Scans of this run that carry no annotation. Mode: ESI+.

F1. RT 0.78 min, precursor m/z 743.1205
mass_to_charge = np.array([622.0275, 122.0952, 105.0686, 623.0316, 624.0359, 540.0055, 267.1055, 455.9942, 106.0723])
y = np.array([1.000, 0.166, 0.146, 0.124, 0.061, 0.056, 0.041, 0.040, 0.038])

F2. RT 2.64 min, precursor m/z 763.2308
mass_to_charge = np.array([306.1707, 763.2299, 500.1683, 438.2156, 97.0297, 501.1653, 307.1723, 288.1578, 518.1779, 439.2202, 308.1834, 290.1722, 402.1933])
y = np.array([1.000, 0.984, 0.252, 0.225, 0.195, 0.119, 0.112, 0.070, 0.064, 0.057, 0.054, 0.054, 0.053])

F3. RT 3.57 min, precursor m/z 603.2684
mass_to_charge = np.array([415.1642, 263.0798, 245.0693, 227.0580, 416.1669, 264.0843, 433.1752, 417.1688, 246.0726, 281.0903, 228.0618])
y = np.array([1.000, 0.572, 0.362, 0.240, 0.197, 0.063, 0.044, 0.041, 0.035, 0.031, 0.022])

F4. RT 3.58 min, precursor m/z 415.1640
mass_to_charge = np.array([245.0693, 263.0800, 227.0586, 209.0487, 246.0714, 264.0837, 415.1671, 228.0615, 171.0321, 281.0900, 247.0716, 413.2433, 189.0414])
y = np.array([1.000, 0.688, 0.617, 0.181, 0.135, 0.100, 0.060, 0.060, 0.048, 0.027, 0.025, 0.023, 0.020])

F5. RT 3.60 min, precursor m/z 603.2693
mass_to_charge = np.array([415.1637, 263.0795, 245.0697, 227.0576, 416.1689, 433.1696, 264.0812, 417.1649, 228.0625, 419.1694, 249.0862, 331.1763, 337.0888, 345.2110, 259.0918, 462.1544, 146.0248, 343.1435])
y = np.array([1.000, 0.548, 0.349, 0.293, 0.256, 0.094, 0.085, 0.084, 0.061, 0.057, 0.049, 0.046, 0.045, 0.045, 0.044, 0.044, 0.043, 0.043])

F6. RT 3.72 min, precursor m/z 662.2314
mass_to_charge = np.array([295.0963, 267.1013, 296.0999, 313.1067, 268.1049, 253.0858, 249.0906, 285.1118, 297.1023, 314.1100])
y = np.array([1.000, 0.208, 0.194, 0.113, 0.040, 0.029, 0.028, 0.025, 0.025, 0.021])

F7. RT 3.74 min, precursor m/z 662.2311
mass_to_charge = np.array([295.0964, 267.1015, 296.0993, 313.1066, 268.1049, 253.0856, 249.0902, 314.1105, 297.1015, 277.0862, 285.1104])
y = np.array([1.000, 0.205, 0.188, 0.112, 0.036, 0.033, 0.027, 0.027, 0.026, 0.024, 0.024])

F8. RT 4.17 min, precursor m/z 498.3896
mass_to_charge = np.array([498.3911, 199.1796, 114.0905, 439.3499, 216.2037, 385.3026, 86.0963, 123.0422, 496.2715, 440.3609, 137.0642, 161.0569, 131.1192, 271.0978, 391.1254, 343.1751, 409.2244, 149.0630, 309.1647, 221.1152, 383.1659, 291.1942, 200.1816, 267.1150, 246.1499, 495.2560, 259.1346, 167.1050])
y = np.array([1.000, 0.103, 0.083, 0.061, 0.043, 0.034, 0.028, 0.021, 0.020, 0.018, 0.017, 0.016, 0.016, 0.015, 0.015, 0.015, 0.015, 0.015, 0.014, 0.014, 0.014, 0.014, 0.014, 0.013, 0.013, 0.013, 0.012, 0.012])

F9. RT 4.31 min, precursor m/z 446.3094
mass_to_charge = np.array([160.0967, 260.1852, 446.3109, 142.0852, 136.0615, 133.0644, 428.2966, 443.3687, 211.1244, 137.0424, 147.0798, 293.2080, 110.0700, 230.1762, 69.0325, 346.2413, 156.0754, 187.0781, 332.2182, 387.0860, 174.1332, 444.3740, 123.1223, 107.0508, 200.1566, 318.1902, 382.2968, 131.0828])
y = np.array([1.000, 0.208, 0.192, 0.173, 0.144, 0.117, 0.114, 0.091, 0.086, 0.084, 0.084, 0.083, 0.079, 0.075, 0.071, 0.070, 0.067, 0.067, 0.061, 0.061, 0.059, 0.059, 0.059, 0.058, 0.056, 0.056, 0.056, 0.055])

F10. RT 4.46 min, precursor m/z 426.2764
mass_to_charge = np.array([301.1906, 426.2736, 300.1833, 122.0952, 302.1933, 272.1523, 126.0902, 144.1003, 188.1284, 170.1156, 112.0731, 424.3046, 312.2167, 303.1740, 227.1495, 264.1569, 178.0879, 241.1709, 98.0949, 180.1039, 412.2167, 118.0813, 423.2195, 237.1046, 285.1576, 166.0838, 175.1216, 236.1336])
y = np.array([1.000, 0.540, 0.197, 0.118, 0.111, 0.100, 0.088, 0.082, 0.063, 0.062, 0.055, 0.051, 0.039, 0.038, 0.036, 0.035, 0.034, 0.034, 0.032, 0.030, 0.030, 0.030, 0.030, 0.030, 0.028, 0.027, 0.027, 0.027])

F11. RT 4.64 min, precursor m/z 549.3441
mass_to_charge = np.array([300.1836, 299.1762, 301.1865, 549.3445, 425.2665, 424.2616, 547.3587, 137.0593, 547.3347, 197.0760, 547.2772, 111.0787, 546.3502, 249.1610, 426.2645, 149.1006, 259.0996, 344.1067])
y = np.array([1.000, 0.360, 0.234, 0.229, 0.137, 0.092, 0.055, 0.048, 0.041, 0.035, 0.030, 0.029, 0.029, 0.027, 0.027, 0.026, 0.024, 0.022])

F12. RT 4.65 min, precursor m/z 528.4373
mass_to_charge = np.array([528.4376, 510.4282, 526.4201, 199.1805, 511.4317, 114.0900, 86.0952, 451.3894, 216.2068, 467.3841, 512.4374, 140.1412, 452.3956, 469.4026, 331.0851, 453.3967, 200.1770, 149.1325, 198.1927, 525.2901, 413.3376, 397.3446, 221.0821, 432.3955, 380.3176, 123.0455, 72.0802, 468.3889])
y = np.array([1.000, 0.547, 0.489, 0.213, 0.182, 0.133, 0.074, 0.071, 0.064, 0.056, 0.040, 0.037, 0.027, 0.026, 0.024, 0.020, 0.017, 0.017, 0.016, 0.016, 0.016, 0.016, 0.015, 0.015, 0.014, 0.014, 0.014, 0.013])

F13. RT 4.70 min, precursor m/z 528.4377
mass_to_charge = np.array([331.0800, 526.4218, 528.4368, 510.4260, 114.0891, 332.0862, 511.4294, 316.0575, 199.1806, 525.2958, 526.2772, 285.1838, 311.1407, 315.0466, 216.2014, 181.0833, 275.1982, 287.0588, 468.2826, 493.3335, 279.1202, 145.1029, 526.3500, 97.0640, 161.1288, 179.0690, 209.1166, 257.1018])
y = np.array([1.000, 0.569, 0.338, 0.283, 0.115, 0.115, 0.115, 0.075, 0.067, 0.064, 0.053, 0.053, 0.053, 0.049, 0.048, 0.047, 0.046, 0.046, 0.044, 0.044, 0.044, 0.043, 0.043, 0.042, 0.042, 0.041, 0.041, 0.040])

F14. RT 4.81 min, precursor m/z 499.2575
mass_to_charge = np.array([305.1285, 287.1169, 269.1062, 306.1305, 499.2589, 288.1209, 386.2667, 323.1363, 404.2834, 251.0991, 368.2614, 267.1184, 270.1097, 231.0903, 497.2605, 324.1480, 257.1009, 237.1113, 311.1475, 309.1249, 181.0812, 121.1014, 309.1688, 239.0950, 79.0552, 289.1157])
y = np.array([1.000, 0.672, 0.521, 0.178, 0.152, 0.150, 0.118, 0.098, 0.093, 0.071, 0.064, 0.057, 0.048, 0.038, 0.035, 0.032, 0.031, 0.030, 0.029, 0.027, 0.025, 0.025, 0.023, 0.022, 0.020, 0.020])

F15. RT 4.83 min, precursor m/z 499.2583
mass_to_charge = np.array([269.1074, 305.1252, 287.1171, 499.2544, 237.1091, 323.1366, 404.2733, 386.2715, 306.1269, 267.1192, 239.1121, 131.0848, 190.0466, 275.2002, 325.1579, 416.2611, 217.0714, 164.0777, 368.2493, 478.1985, 137.0950, 482.2949, 309.1597, 289.0377])
y = np.array([1.000, 0.870, 0.774, 0.407, 0.344, 0.341, 0.341, 0.289, 0.223, 0.200, 0.198, 0.179, 0.179, 0.158, 0.155, 0.155, 0.150, 0.144, 0.144, 0.143, 0.141, 0.139, 0.136, 0.134])

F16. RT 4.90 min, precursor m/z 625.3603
mass_to_charge = np.array([622.0281, 623.0309, 540.0071, 477.9910, 558.0174, 455.9852, 393.9708, 475.9943, 541.0067, 156.1748, 331.9543, 413.9756])
y = np.array([1.000, 0.229, 0.111, 0.055, 0.041, 0.031, 0.031, 0.028, 0.022, 0.021, 0.021, 0.021])

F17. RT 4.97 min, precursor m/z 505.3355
mass_to_charge = np.array([505.3320, 219.1760, 503.2699, 487.3187, 85.0299, 137.0941, 502.3414, 250.1778, 486.3257, 177.0541, 347.1826, 406.2111])
y = np.array([1.000, 0.110, 0.109, 0.074, 0.073, 0.068, 0.066, 0.063, 0.059, 0.059, 0.056, 0.055])

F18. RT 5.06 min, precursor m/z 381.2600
mass_to_charge = np.array([381.2625, 319.2641, 379.2417, 135.0788, 145.1043, 123.0766, 365.1626, 173.1293, 123.0414, 165.0521, 137.0842, 202.1091, 109.1015, 168.0645, 323.1477])
y = np.array([1.000, 0.131, 0.061, 0.060, 0.057, 0.057, 0.056, 0.054, 0.053, 0.049, 0.048, 0.048, 0.044, 0.044, 0.044])

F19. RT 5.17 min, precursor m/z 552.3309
mass_to_charge = np.array([552.3317, 534.3230, 535.3235, 536.3256, 386.2701, 404.2791, 516.3170, 181.0855, 123.0820, 517.3135, 550.4081, 534.2378, 209.0772, 285.1201, 535.2552, 135.1162, 550.3270, 251.1243, 424.2528, 294.1611, 83.0864, 514.3081, 293.1726, 347.2238, 108.0532, 255.1777])
y = np.array([1.000, 0.332, 0.130, 0.043, 0.037, 0.036, 0.031, 0.018, 0.014, 0.013, 0.010, 0.009, 0.009, 0.009, 0.009, 0.009, 0.009, 0.008, 0.008, 0.008, 0.008, 0.008, 0.008, 0.008, 0.008, 0.008])

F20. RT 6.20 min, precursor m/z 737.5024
mass_to_charge = np.array([737.5019, 734.4624])
y = np.array([1.000, 0.045])

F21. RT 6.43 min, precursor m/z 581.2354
mass_to_charge = np.array([581.2390, 508.2079, 509.2144, 397.1978, 579.3767, 123.0410, 195.0983, 493.1912, 511.2473, 553.2544, 177.0883, 333.2060, 189.1073, 193.0867, 323.1499])
y = np.array([1.000, 0.159, 0.086, 0.082, 0.079, 0.075, 0.067, 0.064, 0.056, 0.054, 0.054, 0.051, 0.048, 0.048, 0.048])

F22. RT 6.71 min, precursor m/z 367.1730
mass_to_charge = np.array([365.2689, 347.2582, 348.2578, 109.1021, 179.0691, 237.1096, 163.1103, 196.1393, 121.0627, 137.0957, 133.1015, 365.1259, 208.1462, 179.1381, 105.0681, 345.1885, 145.1013])
y = np.array([1.000, 0.680, 0.198, 0.089, 0.085, 0.074, 0.073, 0.066, 0.061, 0.059, 0.053, 0.050, 0.046, 0.045, 0.043, 0.042, 0.041])

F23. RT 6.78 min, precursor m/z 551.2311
mass_to_charge = np.array([551.2302, 479.2495, 492.2133, 523.2322, 521.2515, 123.0454, 524.2405, 549.3488, 508.2207, 549.3102, 223.0949, 478.1989, 159.1170])
y = np.array([1.000, 0.075, 0.047, 0.045, 0.038, 0.037, 0.034, 0.033, 0.032, 0.032, 0.030, 0.030, 0.024])

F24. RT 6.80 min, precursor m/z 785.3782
mass_to_charge = np.array([785.3748, 749.9518, 386.1917, 137.0561, 235.1266, 517.3207, 254.1126, 255.1164])
y = np.array([1.000, 0.086, 0.059, 0.055, 0.052, 0.046, 0.043, 0.043])

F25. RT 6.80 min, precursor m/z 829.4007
mass_to_charge = np.array([829.4006, 167.9011, 195.0988, 133.0926])
y = np.array([1.000, 0.055, 0.054, 0.043])

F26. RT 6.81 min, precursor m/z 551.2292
mass_to_charge = np.array([551.2297, 523.2737, 517.3239, 521.2516, 309.1734, 237.1151, 492.2161, 523.2388, 123.0420, 493.2280, 119.0850, 509.2179, 534.2574, 494.2541, 165.0954, 507.2449, 267.1153])
y = np.array([1.000, 0.080, 0.059, 0.046, 0.044, 0.040, 0.040, 0.039, 0.037, 0.037, 0.037, 0.032, 0.032, 0.032, 0.032, 0.031, 0.030])

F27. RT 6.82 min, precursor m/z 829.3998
mass_to_charge = np.array([829.3987, 123.0378, 197.0776, 191.0654, 133.0868, 223.0995, 801.4220, 311.1523, 369.1881, 411.2206])
y = np.array([1.000, 0.077, 0.075, 0.060, 0.056, 0.055, 0.053, 0.051, 0.051, 0.051])

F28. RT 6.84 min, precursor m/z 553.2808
mass_to_charge = np.array([553.2812, 551.2626, 523.2703, 525.2866, 524.2728, 522.2628, 535.2781, 495.2786, 551.6553, 449.2311, 507.2429, 526.2917, 496.2924, 479.2404, 465.2217, 521.2471, 507.3089, 241.1407, 538.2720, 509.2376, 453.2617, 492.2479, 91.0527, 533.2509, 123.0398, 195.0965, 211.0951, 422.2491])
y = np.array([1.000, 0.194, 0.191, 0.076, 0.064, 0.040, 0.039, 0.022, 0.018, 0.018, 0.016, 0.015, 0.015, 0.015, 0.014, 0.014, 0.012, 0.012, 0.012, 0.011, 0.011, 0.011, 0.010, 0.010, 0.010, 0.010, 0.010, 0.010])

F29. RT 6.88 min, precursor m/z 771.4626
mass_to_charge = np.array([771.4625, 291.2324, 133.0848, 177.1099, 768.4495, 331.1729, 149.0957, 727.4528, 705.4260, 209.0739, 683.4133, 727.9236, 123.0407, 728.4327, 539.2723, 728.9274, 247.2072, 248.2069])
y = np.array([1.000, 0.055, 0.035, 0.032, 0.031, 0.026, 0.025, 0.025, 0.025, 0.024, 0.022, 0.021, 0.021, 0.020, 0.020, 0.020, 0.019, 0.019])

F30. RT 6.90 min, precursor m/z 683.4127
mass_to_charge = np.array([683.4070, 133.0839, 147.0803, 247.2020, 639.8801, 291.2327, 177.1076, 89.0601, 137.0584, 680.9015, 640.3436, 135.0801, 639.3755, 411.2182, 237.1064, 472.2617, 165.0901, 191.1433, 383.1689, 144.0732, 146.0935, 123.1161, 193.0803, 681.4109, 681.4900])
y = np.array([1.000, 0.029, 0.026, 0.026, 0.024, 0.024, 0.019, 0.018, 0.016, 0.016, 0.013, 0.013, 0.013, 0.013, 0.012, 0.012, 0.012, 0.012, 0.012, 0.011, 0.011, 0.011, 0.011, 0.011, 0.010])

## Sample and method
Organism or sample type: Ceratotherium simum simum
Mass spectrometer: maXis
Preparation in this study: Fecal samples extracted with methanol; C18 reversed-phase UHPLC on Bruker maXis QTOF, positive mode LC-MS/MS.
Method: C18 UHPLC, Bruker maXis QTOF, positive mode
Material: feces
Extract: methanol
Study: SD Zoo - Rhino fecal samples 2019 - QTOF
